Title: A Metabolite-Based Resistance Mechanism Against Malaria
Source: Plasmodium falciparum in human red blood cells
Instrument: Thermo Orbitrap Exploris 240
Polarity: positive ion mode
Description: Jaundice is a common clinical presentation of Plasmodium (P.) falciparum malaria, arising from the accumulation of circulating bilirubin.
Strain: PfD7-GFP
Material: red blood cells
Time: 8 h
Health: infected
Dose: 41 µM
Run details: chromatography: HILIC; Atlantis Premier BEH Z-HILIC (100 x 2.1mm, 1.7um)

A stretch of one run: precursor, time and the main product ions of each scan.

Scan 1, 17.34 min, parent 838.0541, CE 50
strong (>30%): 110.0713 376.2611 566.2640 758.6379

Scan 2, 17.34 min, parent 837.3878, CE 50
strong (>30%): 110.0715
medium (5-30%): 125.8377 306.0637 488.4563 619.2223 724.7730

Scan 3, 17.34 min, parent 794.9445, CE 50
strong (>30%): 114.9619 187.0357 392.0371 726.2515

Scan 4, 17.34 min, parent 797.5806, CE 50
strong (>30%): 445.2096 467.1888 553.3104 637.3173 654.3591 749.4456 767.4443 768.4481 772.4230
medium (5-30%): 405.2242 441.1840 459.2452 466.2768 477.2583 479.2771 484.2844 497.2027 546.2623 554.2844 566.3023 608.3326 655.3524 772.9265 789.1289

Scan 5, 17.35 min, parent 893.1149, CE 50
strong (>30%): 429.4066 502.2390 553.3094 654.3568 767.4382 768.4343 820.4867

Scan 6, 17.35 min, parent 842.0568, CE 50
strong (>30%): 467.1907 484.2877 502.2763 524.2463 553.3091 554.2805 629.3251 637.3269 654.3595 655.3560 656.3708 749.4412 767.4409 768.4476 772.9227 793.4305 795.4106 813.4197 822.3858
medium (5-30%): 400.1648 417.2145 504.2843 535.8112 576.3283 678.3983 814.4132

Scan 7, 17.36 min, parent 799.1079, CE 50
strong (>30%): 453.2242 462.0312 524.2585 654.3601 777.1826 786.4513

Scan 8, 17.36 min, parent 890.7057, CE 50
strong (>30%): 553.3074 654.3550 767.4387 768.4460 772.4222 866.5026
medium (5-30%): 400.1632 445.2108 467.1889 524.2466 538.2213 546.2580 554.2882 593.3360 637.3331 655.3626 656.3713 693.3729 726.3841 749.4470 750.4387 772.9252 775.4327 808.4444 813.4243 820.4807 867.5060

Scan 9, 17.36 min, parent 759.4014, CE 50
strong (>30%): 404.1306 574.8862 654.3539

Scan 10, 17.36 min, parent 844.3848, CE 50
strong (>30%): 776.4486 832.8135

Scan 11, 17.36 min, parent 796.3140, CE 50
strong (>30%): 447.8591 531.7135 661.9424 767.4443

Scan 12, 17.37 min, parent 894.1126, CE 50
strong (>30%): 553.3198 654.3589 767.4467

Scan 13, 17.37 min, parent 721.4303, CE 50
strong (>30%): 654.3677 706.3699

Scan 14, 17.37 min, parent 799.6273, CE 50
strong (>30%): 637.3244 654.3604

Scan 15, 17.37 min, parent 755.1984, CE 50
strong (>30%): 162.8984 271.9289 338.4166 452.4679

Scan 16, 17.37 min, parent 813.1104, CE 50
strong (>30%): 611.9962 813.1072

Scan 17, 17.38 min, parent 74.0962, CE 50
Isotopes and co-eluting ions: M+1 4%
strong (>30%): 74.0963
medium (5-30%): 46.0650

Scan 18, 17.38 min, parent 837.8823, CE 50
strong (>30%): 110.0713 127.9870 444.7541 683.6613

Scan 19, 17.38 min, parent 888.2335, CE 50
strong (>30%): 110.0708
medium (5-30%): 120.0809 129.1022 477.1898

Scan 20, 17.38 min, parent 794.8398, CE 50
strong (>30%): 88.9369 166.1479 207.8658 612.7512 758.6635

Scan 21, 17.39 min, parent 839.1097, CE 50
strong (>30%): 110.0714 120.0812
medium (5-30%): 129.1028 144.8162 149.1834

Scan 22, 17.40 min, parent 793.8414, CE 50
strong (>30%): 84.7890 87.7132 123.8734 250.1989 339.8883

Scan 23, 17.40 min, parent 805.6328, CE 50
strong (>30%): 793.8271

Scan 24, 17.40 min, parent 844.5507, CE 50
strong (>30%): 491.9803

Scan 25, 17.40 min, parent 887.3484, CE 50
strong (>30%): 110.0713 129.1019 415.8655 560.7375 682.9308 713.7591

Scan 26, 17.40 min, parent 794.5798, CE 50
strong (>30%): 122.4159 171.7715 194.8033 467.8677 655.1028

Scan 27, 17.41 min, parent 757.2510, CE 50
strong (>30%): 553.3135 654.3601 655.3586 693.3824 741.7510
medium (5-30%): 466.2797 475.7379 481.2362 637.3411

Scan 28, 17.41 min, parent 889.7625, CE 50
strong (>30%): 506.1860 528.2590

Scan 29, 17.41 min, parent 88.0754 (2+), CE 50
strong (>30%): 70.0650 88.0756
medium (5-30%): 42.3296 43.0178 43.0543 44.0496 57.1841 160.2436

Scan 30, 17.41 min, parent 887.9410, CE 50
strong (>30%): 95.9609 105.9276 110.0714 159.9535 264.2528 441.1419 773.9160

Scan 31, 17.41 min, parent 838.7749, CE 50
strong (>30%): 110.0714 120.0808 129.1020
medium (5-30%): 135.9737 156.0751 801.7213

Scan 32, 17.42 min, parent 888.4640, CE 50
strong (>30%): 110.0713 129.1021 170.3731 228.4406 635.9789

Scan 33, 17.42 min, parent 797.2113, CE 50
strong (>30%): 553.3093 654.3547 655.3615 767.4451 768.4515
medium (5-30%): 425.2111 427.7342 467.1889 538.2209 554.2944 578.3074 636.8494 637.3326 656.3697 663.3681 693.3907 700.1290 724.3784 749.4396 750.4413 772.9266 773.4046

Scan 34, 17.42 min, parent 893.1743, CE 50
strong (>30%): 767.4398 790.3959 893.1792

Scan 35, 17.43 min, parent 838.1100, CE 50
strong (>30%): 99.8224 110.0713 187.6016 201.6703 228.4300 269.5010 813.1655

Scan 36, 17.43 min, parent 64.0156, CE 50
strong (>30%): 42.5208 45.1133

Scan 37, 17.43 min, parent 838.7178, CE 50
strong (>30%): 110.0714 120.0807 572.1950 662.7729
medium (5-30%): 354.1649

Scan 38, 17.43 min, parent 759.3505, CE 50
strong (>30%): 759.3624 1625.4872 3120.7412

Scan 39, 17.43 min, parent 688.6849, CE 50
strong (>30%): 84.0805 86.0961 110.0714 120.0806 129.1026 381.4365
medium (5-30%): 264.7639

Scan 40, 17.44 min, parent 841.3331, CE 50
strong (>30%): 467.1844 553.3077 621.3533 654.3589 655.3676 656.3652 693.3854 749.4386 767.4385 768.4467 772.4265 795.4087 820.4837
medium (5-30%): 400.1611 476.2591 524.2427 538.2247 612.8441 620.8411 637.3342 750.4370 763.4257 772.9303 773.4297 791.4201 813.4194 821.4736 825.4448
